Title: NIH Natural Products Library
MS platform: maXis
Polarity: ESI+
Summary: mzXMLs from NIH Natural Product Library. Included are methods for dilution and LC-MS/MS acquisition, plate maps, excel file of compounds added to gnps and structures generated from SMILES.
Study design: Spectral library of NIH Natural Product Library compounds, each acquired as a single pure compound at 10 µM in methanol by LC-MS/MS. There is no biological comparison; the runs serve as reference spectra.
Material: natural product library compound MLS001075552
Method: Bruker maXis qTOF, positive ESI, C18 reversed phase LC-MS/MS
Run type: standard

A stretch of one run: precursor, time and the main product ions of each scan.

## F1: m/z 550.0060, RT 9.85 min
95.024 31
115.961 67
117.963 25
133.973 100
188.876 36
193.957 31
229.926 26
236.957 40
248.852 34
248.909 29
277.959 25
299.919 23
305.132 27
339.234 22
339.946 22
352.832 25
380.330 27
385.987 23
396.922 20
415.717 21
428.862 29
433.470 36
433.971 29
453.923 23
454.933 27
454.967 32
523.978 23
525.884 22

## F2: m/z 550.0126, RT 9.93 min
113.964 38
115.960 100
116.956 12
117.957 29
133.966 23
166.940 24
167.947 27
184.947 18
211.940 18
229.923 24
247.930 19
271.936 24
281.955 18
285.929 17
305.306 13
321.938 15
325.810 14
349.368 23
392.891 22
432.923 17
441.471 18
453.932 16
454.941 17
462.992 13
474.944 17
497.500 17
505.868 15
513.714 13

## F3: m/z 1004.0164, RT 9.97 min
187.908 5
473.725 13
519.504 41
619.781 51
707.693 32
719.677 29
727.902 41
741.676 21
751.836 40
761.757 34
790.002 47
809.590 30
822.678 19
823.866 34
878.731 15
886.963 40
922.020 22
943.946 79
943.994 100
944.070 30
944.990 40
945.036 46
946.132 15
951.048 25

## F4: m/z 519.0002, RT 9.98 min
140.895 83
155.988 70
192.941 63
233.967 69
237.926 46
270.959 56
295.198 81
306.841 100
312.843 50
319.747 9
356.949 74
375.003 46
399.038 59
411.793 26
426.733 74
449.697 69
449.913 59

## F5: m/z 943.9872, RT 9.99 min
354.307 40
429.851 39
451.987 58
492.837 35
495.199 41
507.499 19
559.740 36
599.808 35
687.674 43
784.647 36
790.976 16
802.566 49
845.631 17
862.967 42
866.666 15
874.676 19
878.672 29
894.566 29
943.987 100

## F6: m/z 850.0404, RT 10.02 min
182.158 9
236.855 18
288.931 11
319.915 17
323.889 15
326.970 21
359.955 22
444.695 13
451.960 28
453.960 17
541.126 20
559.870 7
582.694 15
610.701 10
621.138 18
625.715 19
655.988 23
658.954 12
667.678 20
670.020 9
678.040 19
693.981 11
715.746 14
732.649 13
744.788 12
808.004 100
809.009 23
823.482 13
